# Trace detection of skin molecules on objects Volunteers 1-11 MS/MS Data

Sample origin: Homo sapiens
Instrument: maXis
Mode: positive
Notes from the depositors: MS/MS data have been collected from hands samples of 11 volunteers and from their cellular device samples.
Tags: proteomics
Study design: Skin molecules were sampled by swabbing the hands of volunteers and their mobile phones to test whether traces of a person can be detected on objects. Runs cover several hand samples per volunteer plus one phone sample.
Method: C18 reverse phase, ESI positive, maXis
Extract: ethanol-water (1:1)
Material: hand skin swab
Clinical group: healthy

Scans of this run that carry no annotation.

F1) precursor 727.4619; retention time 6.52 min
# m/z (Th)  RA
727.4633  100
212.1271  19
724.6228  18
649.4926  16
463.2492  16
286.0172  15
361.1699  14
384.1753  14
626.4258  14
205.0554  14
527.3434  14
347.1833  13
602.4329  13
665.3517  13

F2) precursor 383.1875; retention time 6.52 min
# m/z (Th)  RA
383.1861  100
142.9394  30
379.1756  24
361.1654  22
341.2204  20
363.1779  18
368.3929  18
381.2492  17
338.3407  15
324.3233  15
381.2764  14
272.0677  14
179.0487  12
339.3442  11

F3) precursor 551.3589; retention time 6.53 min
# m/z (Th)  RA
551.3528  100
345.1683  10
417.1590  9
254.1337  9
380.1743  9
117.0926  8
185.1110  8
444.9200  8
350.2044  8
123.0373  7
264.8143  7
252.1307  7
103.0748  7
89.0584  7

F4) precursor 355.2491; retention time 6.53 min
# m/z (Th)  RA
355.2476  100
331.3000  74
353.1611  27
99.0620  26
353.3579  24
276.2962  23
295.2870  23
329.2928  23
333.3074  20
284.2371  19
264.8402  19
338.3407  18
353.2795  18
170.1665  16

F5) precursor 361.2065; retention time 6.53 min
# m/z (Th)  RA
281.2439  100
359.1960  55
301.1443  42
158.9650  38
313.2029  31
212.1589  31
343.1574  27
163.0736  25
249.1772  21
135.0559  16
359.2242  14
305.2083  8

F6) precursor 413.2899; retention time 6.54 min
# m/z (Th)  RA
413.2880  100
411.3289  31
311.2970  16
383.2206  16
311.7509  13
410.3241  13
173.0716  12
163.1523  12
283.2574  12
324.3490  12
330.0403  12
324.3239  11
376.3102  11
342.2407  11

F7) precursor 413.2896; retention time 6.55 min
# m/z (Th)  RA
413.2865  100
411.3309  21
283.2619  14
104.9957  11
219.1123  10
333.3253  8
247.2123  8
377.8971  8
399.2024  8
329.1914  7
301.1356  7
411.3627  7
213.1055  7
398.3207  7

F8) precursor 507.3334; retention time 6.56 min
# m/z (Th)  RA
507.3272  100
281.2437  13
422.2161  10
456.2081  10
133.0960  10
460.2142  10
315.2121  9
361.3000  9
505.3206  9
199.0365  9
417.7234  9
123.0724  8
413.1872  8
417.1789  8

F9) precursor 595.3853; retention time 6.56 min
# m/z (Th)  RA
595.3843  100
230.1012  12
433.1969  10
470.2523  10
454.9261  10
144.0771  9
197.2224  9
509.2816  9
163.1471  9
259.1196  9
391.1685  8
507.3263  8
537.3831  8
347.1625  8

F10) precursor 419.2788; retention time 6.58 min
# m/z (Th)  RA
419.2765  100
315.2194  18
269.1849  13
313.3289  12
349.1826  12
310.9361  11
402.1997  10
165.1727  9
111.0412  9
377.1710  9
289.2105  9
179.0988  8
285.1660  8
397.2153  8

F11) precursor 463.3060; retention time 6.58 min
# m/z (Th)  RA
463.3021  100
379.1837  25
457.8019  21
133.0832  18
349.1858  17
343.1579  16
397.1926  16
455.3329  12
254.1490  12
457.2829  12
399.6908  11
395.1813  10
457.3127  10
445.1834  10

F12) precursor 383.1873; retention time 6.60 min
# m/z (Th)  RA
383.1875  100
142.9402  48
303.2272  13
365.1815  13
341.2329  12
325.2304  12
381.2449  12
193.9043  11
161.1211  11
326.1205  11
340.3554  11
338.3348  11
366.2274  9
313.2166  9

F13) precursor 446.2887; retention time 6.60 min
# m/z (Th)  RA
446.2849  100
444.2824  8
168.1106  6
443.2827  5
226.9593  5
444.3926  5
443.7946  5
89.0583  5
357.3339  5
379.9218  5
443.3282  4
351.2009  4
248.9917  4
417.2155  4

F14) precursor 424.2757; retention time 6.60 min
# m/z (Th)  RA
424.2712  100
383.1796  13
329.1878  11
422.2777  8
157.8734  7
324.3230  7
402.2162  7
379.1794  7
384.2098  6
89.0752  6
117.0860  6
344.1838  6
413.2923  6
397.1902  5

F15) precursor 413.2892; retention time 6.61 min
# m/z (Th)  RA
413.2896  100
411.3227  25
188.1040  17
410.3283  15
166.0918  14
329.1930  11
118.0954  10
221.1455  9
177.1105  9
133.0849  9
213.1039  9
243.1328  9
380.2514  9
388.2239  9

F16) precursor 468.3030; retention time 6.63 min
# m/z (Th)  RA
468.2968  100
465.2825  14
379.1830  12
361.1775  8
465.3192  8
265.1577  8
177.1219  7
343.1630  7
89.0622  7
373.2072  7
89.0754  6
395.2906  6
422.3833  6
365.1631  6

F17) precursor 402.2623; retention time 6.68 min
# m/z (Th)  RA
402.2606  100
281.2446  20
400.2827  20
379.1797  15
400.3118  15
399.7629  12
282.2519  11
318.2313  11
322.8603  11
233.0916  11
164.1036  10
169.1250  10
368.8546  9
367.2177  9

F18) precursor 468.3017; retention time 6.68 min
# m/z (Th)  RA
468.2992  100
466.2971  10
383.1866  8
458.8329  8
145.0815  7
188.1048  7
457.3005  7
434.7050  7
458.3260  7
361.1806  6
144.0747  6
423.1677  6
187.0397  6
133.0868  6

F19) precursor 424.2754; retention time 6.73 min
# m/z (Th)  RA
424.2729  100
407.3358  34
383.1812  23
258.1634  13
196.9043  11
336.9263  11
142.9353  11
147.1033  11
400.2206  10
278.2501  10
302.2741  10
361.1700  10
301.2807  9
421.7495  9

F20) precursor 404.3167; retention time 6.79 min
# m/z (Th)  RA
404.3134  100
325.2693  35
133.0798  8
239.1559  7
344.1118  5
283.1613  5
343.1532  4
83.0899  4
111.1146  4
301.2700  4
221.0417  4
363.2000  4
117.0903  4
195.1191  4

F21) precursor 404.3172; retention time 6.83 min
# m/z (Th)  RA
404.3144  100
325.2712  12
133.0882  6
89.0581  3
257.2458  3
85.1055  2
239.1496  2
356.7557  2
308.1480  2
152.0630  2
219.1096  2
256.1447  2
240.1528  2
402.7724  2

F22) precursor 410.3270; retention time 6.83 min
# m/z (Th)  RA
410.3258  100
114.0905  11
152.1857  11
341.2545  10
155.0996  10
297.2351  9
348.3424  9
299.2477  9
311.2914  9
280.2278  9
371.3919  9
338.3811  9
408.3488  8
83.1191  8

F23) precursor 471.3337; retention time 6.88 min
# m/z (Th)  RA
471.3287  100
427.2031  8
271.1491  7
464.8299  5
358.7003  5
420.6761  5
469.3780  5
132.0564  5
311.2875  5
272.1563  5
391.2804  5
139.0747  4
196.1181  4
468.3613  4

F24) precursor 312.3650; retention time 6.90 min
# m/z (Th)  RA
312.3610  100
281.1805  14
253.2086  14
183.1973  8
174.9026  8
302.1927  7
304.7288  7
292.3005  7
153.0504  7
214.9285  6
254.2477  6
310.3441  5

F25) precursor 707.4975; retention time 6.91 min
# m/z (Th)  RA
707.4997  100
405.3074  16
338.1064  15
692.5831  14
611.6249  14
99.0778  13
689.3940  12
392.3242  12
580.3301  12
409.1937  11
537.8813  11
547.3415  11
413.3127  11
596.2050  11

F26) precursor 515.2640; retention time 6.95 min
# m/z (Th)  RA
515.2632  100
513.3232  10
133.0891  9
491.2569  8
215.1529  8
513.2791  8
512.8242  8
395.3135  8
333.1618  8
411.3029  8
435.3598  8
495.2809  8
437.2297  7
194.0650  7

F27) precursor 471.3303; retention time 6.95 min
# m/z (Th)  RA
471.3305  100
391.3407  29
271.1529  21
468.3621  17
272.1559  11
391.2957  10
85.1053  10
133.0851  10
262.7531  10
427.2194  10
357.8115  10
286.2824  9
324.8682  9
424.2115  9

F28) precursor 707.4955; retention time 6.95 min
# m/z (Th)  RA
707.4918  100
687.5722  19
158.9673  17
704.9321  17
162.0742  14
703.4965  14
325.2698  13
704.5203  13
570.6681  13
390.2642  13
283.1915  12
333.1327  12
264.9531  12
567.8068  12

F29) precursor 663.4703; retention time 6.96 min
# m/z (Th)  RA
663.4668  100
365.1372  26
650.0441  20
188.1020  16
359.2425  16
286.1815  15
644.4024  15
417.3576  14
661.9332  14
265.1636  13
388.8040  12
481.2664  12
579.7645  12
661.4099  12

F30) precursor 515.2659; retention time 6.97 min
# m/z (Th)  RA
515.2620  100
435.3089  20
435.3703  19
89.0601  11
417.4061  11
239.1513  11
508.3388  10
392.3334  10
394.2464  10
243.1264  9
438.3531  9
407.4661  9
440.3708  9
346.1883  9
